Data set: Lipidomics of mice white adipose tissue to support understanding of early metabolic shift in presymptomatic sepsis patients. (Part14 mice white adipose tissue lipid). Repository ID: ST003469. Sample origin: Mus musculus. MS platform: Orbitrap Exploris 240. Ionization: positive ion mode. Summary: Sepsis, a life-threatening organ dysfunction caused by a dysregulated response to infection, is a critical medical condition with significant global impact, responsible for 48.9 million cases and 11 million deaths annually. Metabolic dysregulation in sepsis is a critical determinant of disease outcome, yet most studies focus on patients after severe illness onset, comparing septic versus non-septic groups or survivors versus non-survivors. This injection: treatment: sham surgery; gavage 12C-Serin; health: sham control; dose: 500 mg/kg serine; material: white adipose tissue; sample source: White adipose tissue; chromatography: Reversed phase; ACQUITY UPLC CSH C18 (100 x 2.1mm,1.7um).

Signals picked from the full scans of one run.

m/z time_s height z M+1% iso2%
1101.616 810 2.4e5 - - -
848.271 810 2.4e5 1 75 -
1125.034 810 2.3e5 - - -
930.859 810 2.2e5 - - -
891.998 810 2.1e5 - - -
940.367 810 1.9e5 3 143 -
1113.827 810 1.9e5 - - -
808.748 810 1.8e5 - - -
940.200 810 1.6e5 3 130 -
1401.785 810 1.3e5 - - -
787.309 810 1.3e6 1 63 37
991.188 810 5.7e5 1 49 37
682.598 810 5.2e5 1 47 -
921.353 810 3.2e5 - - -
1136.641 810 3.0e5 - - -
1163.284 810 2.6e5 1 83 44
931.027 810 2.5e5 - - -
775.436 810 2.4e5 - - -
1125.236 810 2.2e5 - - -
817.040 810 2.0e5 - - -
702.412 810 1.9e5 - - -
580.567 810 1.8e5 - - -
1137.042 810 1.8e5 - - -
369.429 810 1.6e5 - - -
1026.284 811 9.4e5 1 101 85
631.491 811 7.0e5 1 40 -
990.183 811 5.3e5 - - -
989.189 811 5.2e5 - - -
967.212 811 4.4e5 1 79 96
668.583 811 4.4e5 1 47 -
1005.168 811 4.2e5 1 98 102
647.463 811 3.9e5 1 47 -
1136.439 811 2.5e5 - - -
950.206 811 2.4e5 - - -
1159.858 811 2.4e5 - - -
1177.292 811 2.1e5 - - -
825.615 811 2.1e5 - - -
1171.869 811 1.8e5 - - -
1176.291 811 1.8e5 - - -
1124.633 811 1.6e5 - - -
1025.264 811 1.6e5 - - -
1401.534 811 1.5e5 - - -
1175.283 811 1.4e5 - - -
1148.651 811 1.3e5 - - -
629.196 811 1.3e5 - - -
1148.253 812 2.4e5 - - -
1160.060 812 1.8e5 - - -
239.149 812 1.6e5 - - -
1118.225 812 1.5e5 1 87 83
960.047 812 1.5e5 - - -
704.559 812 2.3e5 - - -
1160.260 812 1.9e5 - - -
1171.466 812 1.9e5 - - -
969.385 812 1.8e5 - - -
979.229 812 1.5e5 - - -
611.185 812 1.2e5 - - -
548.504 813 1.0e6 1 43 -
817.189 813 3.2e5 1 67 -
862.287 813 2.7e5 1 81 87
1001.288 813 1.7e5 - - -
841.771 813 1.7e5 - - -
866.933 813 1.2e5 - - -
629.512 814 1.2e6 1 44 -
952.301 814 5.9e5 1 91 82
645.486 814 4.9e5 - - -
980.333 814 4.8e5 1 84 68
684.203 814 3.2e5 - - -
721.538 814 1.8e5 - - -
590.551 814 1.8e5 - - -
626.564 814 1.5e5 - - -
569.434 814 3.7e5 1 31 -
710.621 814 3.3e5 - - -
716.582 814 3.2e5 - - -
753.564 814 3.0e5 - - -
1183.275 814 2.0e5 - - -
760.463 814 1.7e5 - - -
760.224 814 1.7e5 - - -
1018.263 814 1.3e5 - - -
1222.336 814 1.3e5 - - -
1007.344 815 6.7e5 - - -
484.384 815 2.3e5 - - -
990.242 815 2.2e5 - - -
520.333 815 1.9e5 - - -
994.348 816 1.3e6 1 88 83
1013.266 816 9.3e5 - - -
1008.350 816 9.1e5 1 86 -
730.574 816 6.8e5 1 40 -
1015.266 816 4.5e5 - - -
388.254 816 2.4e5 - - -
1060.255 816 2.2e5 - - -
584.472 816 1.9e5 - - -
660.489 816 1.6e5 - - -
1138.252 816 7.2e5 - - -
728.582 816 6.5e5 - - -
1039.320 816 5.5e5 - - -
650.572 817 1.2e6 1 42 -
655.527 817 8.1e5 1 43 -
892.298 817 6.0e5 - - -
941.701 817 5.2e5 - - -
701.409 817 4.6e5 - - -
240.096 817 4.4e5 - - -
396.332 817 2.5e5 - - -
1149.492 818 7.0e5 - - -
780.589 818 6.1e5 1 65 -
686.441 818 5.8e5 - - -
470.369 818 3.0e5 - - -
614.484 818 3.0e5 - - -
447.346 818 2.6e5 - - -
203.086 818 1.4e6 - - -
1167.255 818 1.4e6 1 85 96
1147.494 818 1.3e6 - - -
1173.337 818 1.1e6 - - -
359.028 818 8.7e5 - - -
299.062 818 8.6e5 - - -
355.070 818 8.2e5 - - -
268.979 818 4.4e5 - - -
285.010 818 4.2e5 - - -
610.184 818 4.2e5 - - -
704.213 818 2.3e5 - - -
426.343 818 2.3e5 - - -
723.532 819 1.2e6 - - -
1250.283 819 5.4e5 1 83 109
537.535 819 3.8e5 - - -
338.342 819 2.7e5 - - -
1194.221 820 7.3e5 - - -
981.334 820 5.3e5 - - -
452.394 820 2.6e5 - - -
809.651 820 1.4e6 - - -
790.632 820 6.3e5 - - -
476.306 820 2.6e5 - - -
1165.282 820 2.5e5 - - -
1198.219 820 2.1e5 - - -
703.214 820 2.0e5 - - -
814.284 821 1.1e6 1 60 53
693.563 821 1.1e6 1 38 -
1190.322 821 1.1e6 - - -
1175.977 821 4.4e5 1 72 -
1195.314 821 4.3e5 - - -
980.332 821 3.3e5 - - -
224.128 821 3.1e5 - - -
738.622 821 2.8e5 - - -
1254.945 821 2.3e5 - - -
425.363 821 1.6e5 - - -
628.587 822 1.0e6 1 39 -
1252.030 822 8.5e5 1 83 44
659.483 822 8.2e5 1 64 -
569.514 822 7.5e5 1 35 -
653.467 822 6.9e5 1 33 -
684.240 822 6.0e5 1 63 36
682.486 822 5.6e5 1 31 -
615.575 822 4.6e5 - - -
721.454 822 3.2e5 - - -
649.455 822 2.4e5 - - -
726.624 822 2.1e5 - - -
743.581 822 2.0e5 - - -
744.454 822 1.7e5 - - -
550.629 822 1.4e5 - - -
1132.274 822 4.3e5 1 94 -
698.593 822 3.0e5 - - -
699.596 822 2.4e5 - - -
625.237 822 1.7e5 - - -
742.281 823 7.9e5 1 72 50
1386.194 823 4.8e5 1 122 -
776.233 823 1.8e5 - - -
969.736 823 1.7e5 - - -
220.935 823 1.4e5 - - -
1443.257 824 6.4e5 1 106 75
1442.256 824 3.8e5 - - -
993.816 824 1.6e5 - - -
800.661 824 3.8e5 - - -
371.240 824 3.6e5 - - -
694.447 824 3.1e5 - - -
936.749 824 2.5e5 - - -
740.638 824 1.9e5 - - -
498.452 824 1.8e5 - - -
685.498 825 8.8e5 1 47 -
679.482 825 8.4e5 - - -
1228.007 825 5.9e5 - - -
747.468 825 4.0e5 1 47 -
1278.043 825 3.8e5 1 70 -
964.780 825 3.7e5 - - -
1230.013 825 3.6e5 - - -
675.470 825 3.2e5 1 52 -
781.578 825 2.0e5 - - -
703.547 825 2.0e5 - - -
992.737 825 1.8e5 - - -
372.102 825 1.6e5 - - -
600.520 825 1.4e5 - - -
1352.205 825 1.0e6 1 116 -
1296.142 825 6.7e5 1 125 -
690.604 825 6.4e5 1 33 -
1262.048 825 5.0e5 - - -
951.323 825 3.0e5 - - -
718.598 825 3.0e5 1 60 -
702.490 825 2.8e5 - - -
637.559 825 2.8e5 - - -
611.185 825 2.7e5 - - -
716.437 825 2.3e5 - - -
1280.960 825 2.2e5 - - -
227.451 825 2.2e5 - - -
712.608 825 1.9e5 - - -
892.541 825 1.8e5 - - -
341.305 825 1.8e5 - - -
788.479 825 1.6e5 - - -
742.619 825 1.6e5 - - -
745.609 826 4.7e5 - - -
937.752 826 2.8e5 - - -
708.601 826 2.7e5 - - -
566.570 826 2.3e5 - - -
775.665 826 2.3e5 - - -
1448.160 826 2.2e5 - - -
1194.817 826 2.0e5 - - -
1115.319 826 2.0e5 - - -
665.496 826 1.9e5 - - -
832.504 826 1.6e5 - - -
980.332 827 1.3e6 - - -
1331.079 827 7.8e5 1 45 -
744.671 827 4.4e5 - - -
828.672 827 3.0e5 - - -
817.678 827 2.9e5 - - -
720.535 827 2.0e5 - - -
654.574 827 1.9e5 - - -
908.275 827 1.9e5 - - -
394.353 827 1.9e5 - - -
473.378 827 1.3e5 - - -
981.334 827 1.4e6 1 76 55
1191.316 827 1.0e6 1 89 -
1190.313 827 7.0e5 - - -
952.299 827 6.4e5 1 86 97
1330.076 827 5.7e5 - - -
891.231 827 4.4e5 - - -
730.655 827 3.6e5 - - -
686.202 827 2.7e5 - - -
1132.272 827 2.2e5 - - -
778.914 827 2.0e5 - - -
616.463 827 1.6e5 - - -
764.639 828 1.4e6 1 49 15
1240.174 828 1.3e6 - - -
694.634 828 1.2e6 1 60 -
705.500 828 8.7e5 1 57 21
769.596 828 8.1e5 1 38 -
716.639 828 4.0e5 - - -
889.233 828 3.9e5 - - -
1242.176 828 3.5e5 - - -
701.487 828 3.5e5 - - -
832.703 828 3.1e5 - - -
773.484 828 3.0e5 - - -
740.553 828 3.0e5 - - -
1280.041 828 2.5e5 - - -
841.472 828 2.2e5 - - -
720.463 828 2.0e5 - - -
725.397 828 1.5e5 - - -
521.328 828 1.4e5 - - -
711.511 829 6.7e5 1 58 -
820.703 829 5.3e5 1 71 -
1059.257 829 4.3e5 1 83 52
728.502 829 4.3e5 - - -
806.687 829 2.8e5 - - -
1116.318 829 2.5e5 - - -
710.394 829 2.4e5 - - -
223.064 829 2.3e5 - - -
552.571 829 2.2e5 - - -
1306.979 829 1.8e5 - - -
614.485 829 1.7e5 - - -
239.103 829 1.3e5 - - -
1058.255 829 3.8e5 - - -
785.570 829 3.2e5 - - -
818.686 829 2.4e5 - - -
1114.320 829 2.2e5 - - -
752.565 829 2.1e5 - - -
760.463 829 2.0e5 - - -
790.655 831 1.1e6 1 55 25
795.611 831 7.5e5 1 48 -
846.718 831 5.3e5 1 57 55
786.660 831 4.5e5 - - -
735.553 831 4.2e5 - - -
772.645 831 2.4e5 - - -
774.601 831 1.9e5 - - -
701.526 831 1.5e5 - - -
730.598 831 9.6e5 1 45 -
594.582 831 8.6e5 1 40 -
616.564 831 5.3e5 1 35 -
1087.161 831 5.3e5 1 92 56
1279.222 831 4.5e5 1 107 86
1086.160 831 3.7e5 - - -
811.585 831 3.6e5 1 58 39
751.525 831 3.5e5 1 43 -
576.572 831 3.4e5 - - -
667.670 831 3.2e5 1 55 -
1143.223 831 2.8e5 1 71 53
1218.254 831 2.3e5 1 96 81
1142.222 831 2.3e5 - - -
274.274 831 2.0e5 - - -
1140.734 831 1.8e5 - - -
833.706 831 1.7e5 - - -
1232.272 832 1.4e6 1 121 -
1075.289 832 1.2e6 1 88 -
728.582 832 1.1e6 1 43 -
1074.289 832 1.0e6 - - -
1241.175 832 7.1e5 - - -
733.538 832 5.0e5 1 43 -
1264.205 832 4.4e5 1 119 -
784.643 832 3.9e5 1 51 -
749.511 832 3.3e5 - - -
1278.220 832 3.2e5 - - -
1204.240 832 2.8e5 1 93 89
770.632 832 2.4e5 - - -
1020.845 832 1.2e5 - - -
815.699 833 6.0e5 1 41 -
950.802 833 3.1e5 1 89 -
651.676 833 2.4e5 - - -
1259.106 833 1.8e5 - - -
692.619 833 8.8e5 1 63 -
578.587 833 4.3e5 1 43 -
1290.079 833 3.9e5 - - -
341.305 833 3.2e5 - - -
694.594 833 3.0e5 1 42 -
337.274 833 2.9e5 - - -
922.770 833 2.8e5 - - -
708.612 833 2.5e5 - - -
720.650 833 2.4e5 - - -
723.632 833 2.4e5 - - -
1444.382 833 2.2e5 1 124 -
955.758 833 2.2e5 - - -
1268.265 833 1.8e5 1 72 -
1324.321 833 1.6e5 - - -
1398.992 833 1.3e5 - - -
978.835 833 1.3e5 - - -
538.539 833 1.3e5 - - -
522.204 833 1.2e5 - - -
706.635 834 9.6e5 1 57 -
1083.256 834 5.1e5 1 100 68
1082.254 834 4.2e5 - - -
758.630 834 2.7e5 - - -
647.562 834 1.9e5 - - -
1391.189 834 1.5e5 - - -
740.220 835 1.3e5 - - -
753.061 835 1.3e5 - - -
698.255 835 9.7e5 1 61 47
719.702 836 1.4e6 1 48 -
628.602 836 9.1e5 1 57 -
810.601 836 2.4e5 - - -
756.636 836 2.3e5 - - -
620.598 837 1.4e6 1 50 -
1130.349 837 1.3e6 1 106 93
666.566 837 9.7e5 1 44 -
268.978 837 4.6e5 - - -
702.413 837 3.7e5 - - -
468.389 837 3.4e5 - - -
684.570 837 3.3e5 - - -
1311.194 837 3.1e5 - - -
781.581 837 2.6e5 - - -
220.935 837 2.5e5 - - -
1261.372 837 1.3e6 - - -
692.583 837 1.3e6 - - -
1243.275 837 1.2e6 1 68 41
642.580 837 1.1e6 1 48 -
1247.357 837 8.2e5 - - -
1242.275 837 6.8e5 - - -
1383.289 837 6.6e5 - - -
602.587 837 6.4e5 - - -
693.687 837 6.3e5 - - -
355.070 837 6.3e5 - - -
1186.312 837 5.0e5 - - -
1241.274 837 4.6e5 - - -
1172.306 837 4.5e5 - - -
299.062 837 4.2e5 - - -
1312.195 837 4.0e5 - - -
827.700 837 3.8e5 - - -
359.028 837 3.8e5 - - -
713.512 837 3.5e5 - - -
1176.295 837 3.5e5 1 108 -
671.519 837 3.4e5 - - -
227.450 837 3.2e5 - - -
610.541 837 2.7e5 - - -
440.358 837 2.6e5 - - -
744.261 837 2.2e5 - - -
628.379 837 2.2e5 - - -
764.574 838 1.1e6 1 62 -
1135.255 838 1.1e6 1 67 54
1190.315 838 9.8e5 1 113 -
1134.253 838 8.8e5 - - -
1116.244 838 6.8e5 1 103 95
686.440 838 6.6e5 1 38 -
697.538 838 5.8e5 1 43 -
684.203 838 4.8e5 1 55 -
1382.290 838 4.5e5 - - -
639.659 838 2.8e5 - - -
629.196 838 2.4e5 - - -
473.377 838 2.2e5 - - -
587.366 838 1.6e5 - - -
823.667 839 8.4e5 1 65 -
748.644 839 4.1e5 1 63 -
1386.288 839 3.8e5 - - -
432.280 839 3.2e5 - - -
514.395 839 2.1e5 - - -
1326.228 839 8.6e5 - - -
1329.225 839 7.5e5 1 78 51
693.586 839 4.8e5 - - -
1296.236 839 4.5e5 - - -
